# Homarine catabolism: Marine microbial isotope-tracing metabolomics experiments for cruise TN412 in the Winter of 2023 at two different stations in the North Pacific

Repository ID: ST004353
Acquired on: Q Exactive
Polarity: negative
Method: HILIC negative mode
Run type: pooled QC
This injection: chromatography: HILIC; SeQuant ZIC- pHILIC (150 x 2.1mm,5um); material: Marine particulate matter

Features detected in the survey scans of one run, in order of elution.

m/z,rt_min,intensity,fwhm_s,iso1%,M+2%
61.998,9.60,1.5e5,53,-,-
263.924,9.60,1.3e5,10,-,-
80.902,9.60,8.7e4,11,-,-
167.851,9.60,6.2e4,16,-,-
284.733,9.62,8.1e4,24,-,-
71.013,9.62,5.2e4,7,-,-
390.822,9.63,9.2e4,17,-,-
143.920,9.63,5.4e4,8,-,-
292.005,9.65,1.8e5,26,-,-
214.081,9.65,1.8e5,143,-,-
268.732,9.65,1.0e5,6,-,-
374.869,9.65,9.8e4,16,-,-
196.801,9.65,8.3e4,20,-,-
222.765,9.65,6.9e4,13,-,-
181.842,9.65,6.9e4,8,-,-
392.820,9.66,9.4e4,29,-,-
267.736,9.66,7.7e4,8,-,-
61.115,9.68,2.5e5,20,-,-
177.869,9.68,2.2e5,15,-,-
376.867,9.68,1.1e5,19,-,-
373.773,9.68,8.9e4,16,-,-
84.008,9.68,6.7e4,19,-,-
356.858,9.68,5.6e4,12,-,-
330.862,9.68,5.0e4,15,-,-
123.838,9.68,4.2e4,10,-,-
61.027,9.69,1.0e5,26,-,-
375.771,9.69,8.2e4,13,-,-
179.867,9.73,1.1e5,18,-,-
123.883,9.73,5.4e4,19,-,-
358.856,9.73,4.8e4,10,-,-
80.902,9.74,9.2e4,13,-,-
78.905,9.74,8.1e4,20,-,-
184.007,9.74,5.0e4,11,-,-
78.931,9.76,6.2e4,13,-,-
226.933,9.76,4.9e4,18,-,-
61.036,9.77,1.1e5,25,-,-
200.797,9.77,9.5e4,24,-,-
276.821,9.77,9.2e4,16,-,-
179.844,9.77,7.5e4,14,-,-
286.732,9.77,7.3e4,15,-,-
245.808,9.77,6.0e4,9,-,-
175.871,9.79,1.6e5,10,-,-
296.689,9.79,1.3e5,23,-,-
274.823,9.79,9.6e4,16,-,-
332.860,9.79,6.8e4,18,-,-
143.920,9.79,6.3e4,4,-,-
137.940,9.79,5.4e4,7,-,-
212.018,9.79,5.3e4,38,-,-
290.007,9.80,1.4e5,34,-,-
298.687,9.80,1.3e5,25,-,-
220.894,9.80,1.3e5,11,-,-
216.898,9.82,1.2e5,22,-,-
117.091,9.82,1.1e5,22,-,-
205.901,9.82,9.9e4,26,-,-
61.005,9.82,8.0e4,28,-,-
200.823,9.82,6.5e4,28,-,-
114.935,9.82,5.3e4,18,-,-
169.849,9.83,9.8e4,14,-,-
300.684,9.83,8.9e4,16,-,-
98.024,9.83,6.6e4,41,-,-
198.825,9.83,4.5e4,7,-,-
218.896,9.87,2.2e5,27,-,-
61.017,9.87,1.9e5,24,-,-
358.874,9.87,1.2e5,16,-,-
356.876,9.88,1.3e5,10,-,-
157.012,9.90,4.5e4,7,-,-
115.075,9.91,1.9e5,45,-,-
116.959,9.91,5.2e4,30,-,-
118.910,9.91,5.0e4,20,-,-
167.851,9.91,4.7e4,12,-,-
129.055,9.91,3.4e4,34,-,-
283.638,9.93,4.4e4,45,-,-
137.940,9.94,5.0e4,23,-,-
103.998,9.96,8.4e4,75,-,-
120.908,9.96,5.1e4,18,-,-
339.905,9.99,5.4e4,14,-,-
163.896,10.01,9.4e4,16,-,-
61.027,10.01,7.5e4,13,-,-
101.023,10.01,4.0e4,15,-,-
269.961,10.01,3.4e4,13,-,-
165.894,10.02,7.7e4,21,-,-
84.008,10.02,6.2e4,35,-,-
414.163,10.02,4.0e4,7,-,-
268.072,10.04,4.9e4,12,-,-
337.907,10.05,1.1e5,16,-,-
96.959,10.05,3.6e4,12,-,-
283.630,10.07,3.8e4,30,-,-
115.003,10.07,3.8e4,19,-,-
96.008,10.07,2.9e4,9,-,-
335.018,10.08,5.5e4,11,-,-
76.990,10.08,5.3e4,33,-,-
61.006,10.08,5.0e4,10,-,-
333.020,10.08,4.8e4,12,-,-
122.967,10.08,4.7e4,17,-,-
212.133,10.08,4.1e4,47,-,-
80.011,10.08,3.9e4,8,-,-
284.268,10.08,3.2e4,22,-,-
83.024,10.10,1.9e5,5,-,-
109.040,10.10,1.6e5,10,-,-
86.024,10.10,4.5e4,35,-,-
204.913,10.10,3.3e4,10,-,-
90.970,10.12,1.6e5,43,-,-
71.013,10.12,6.1e4,32,-,-
134.960,10.12,4.7e4,20,-,-
148.112,10.12,3.9e4,21,-,-
239.140,10.12,3.8e4,7,-,-
116.928,10.13,1.7e5,20,-,-
140.965,10.13,8.3e4,16,-,-
61.004,10.13,7.7e4,27,-,-
154.947,10.13,6.3e4,16,-,-
140.071,10.13,3.9e4,20,-,-
253.093,10.15,1.3e5,11,-,-
172.957,10.15,1.1e5,12,-,-
180.958,10.15,7.4e4,15,-,-
171.138,10.15,5.2e4,27,-,-
114.935,10.15,5.0e4,13,-,-
206.046,10.15,4.7e4,17,-,-
156.942,10.15,4.4e4,18,-,-
246.930,10.15,3.0e4,8,-,-
77.968,10.15,2.5e4,8,-,-
107.035,10.16,1.7e5,9,-,-
132.056,10.16,1.1e5,9,-,-
91.029,10.16,9.4e4,6,-,-
171.066,10.18,7.2e4,10,-,-
92.024,10.18,5.8e4,6,-,-
132.983,10.18,5.6e4,7,-,-
127.076,10.18,3.6e4,10,-,-
194.906,10.19,2.3e4,11,-,-
260.981,10.21,9.5e4,13,-,-
346.873,10.21,4.8e4,14,-,-
293.177,10.21,2.2e4,8,-,-
123.901,10.23,5.6e4,9,-,-
289.070,10.23,3.5e4,6,-,-
258.983,10.24,9.1e4,15,-,-
135.970,10.26,4.5e4,28,-,-
180.066,10.26,4.4e4,18,-,-
224.013,10.27,3.4e4,6,-,-
99.044,10.27,2.6e4,6,-,-
113.023,10.29,2.3e4,12,-,-
215.033,10.30,2.0e5,13,-,-
151.039,10.30,4.9e4,25,-,-
157.012,10.30,3.5e4,5,-,-
217.030,10.32,7.3e4,12,-,-
179.035,10.32,2.6e4,14,-,-
135.044,10.32,2.3e4,10,-,-
182.930,10.35,1.3e5,14,-,-
170.833,10.35,2.9e4,12,-,-
218.896,10.36,3.7e4,11,-,-
324.010,10.36,2.9e4,7,-,-
184.927,10.38,8.0e4,11,-,-
150.055,10.38,4.8e4,7,-,-
119.946,10.38,3.7e4,19,-,-
94.956,10.38,2.8e4,7,-,-
61.017,10.39,1.3e5,7,-,-
150.886,10.39,5.4e4,18,-,-
74.961,10.39,4.4e4,32,-,-
96.008,10.39,2.0e4,6,-,-
237.124,10.41,1.5e5,22,-,-
162.842,10.41,7.6e4,18,-,-
135.894,10.41,7.5e4,38,-,-
166.036,10.41,6.2e4,8,-,-
242.104,10.41,5.4e4,13,-,-
130.956,10.41,5.1e4,10,-,-
82.960,10.41,4.6e4,21,-,-
174.946,10.41,4.5e4,11,-,-
157.050,10.41,4.0e4,16,-,-
225.026,10.41,3.9e4,11,-,-
212.960,10.41,3.6e4,6,-,-
161.045,10.41,3.4e4,14,-,-
75.993,10.41,3.0e4,5,-,-
136.891,10.43,2.0e5,41,-,-
210.932,10.43,1.8e5,12,-,-
156.997,10.43,6.8e4,12,-,-
258.921,10.43,6.2e4,18,-,-
165.019,10.43,5.6e4,18,-,-
212.948,10.43,4.3e4,10,-,-
313.909,10.43,3.3e4,19,-,-
112.998,10.43,2.7e4,4,-,-
286.912,10.44,7.8e4,14,-,-
170.996,10.44,7.5e4,19,-,-
61.036,10.44,7.1e4,26,-,-
130.995,10.44,5.2e4,16,-,-
132.029,10.44,4.3e4,10,-,-
197.807,10.44,3.4e4,15,-,-
136.877,10.46,2.5e5,23,-,-
196.065,10.46,1.4e5,34,-,-
164.839,10.46,8.2e4,17,-,-
212.940,10.46,8.0e4,10,-,-
134.864,10.46,7.0e4,41,-,-
232.925,10.46,5.9e4,14,-,-
172.841,10.46,4.9e4,14,-,-
256.236,10.46,3.9e4,35,-,-
148.112,10.46,3.1e4,17,-,-
189.077,10.46,2.7e4,8,-,-
159.905,10.47,1.2e5,20,-,-
156.911,10.47,9.1e4,17,-,-
174.839,10.47,8.7e4,14,-,-
209.934,10.47,4.8e4,13,-,-
288.909,10.47,4.7e4,12,-,-
304.016,10.47,4.3e4,23,-,-
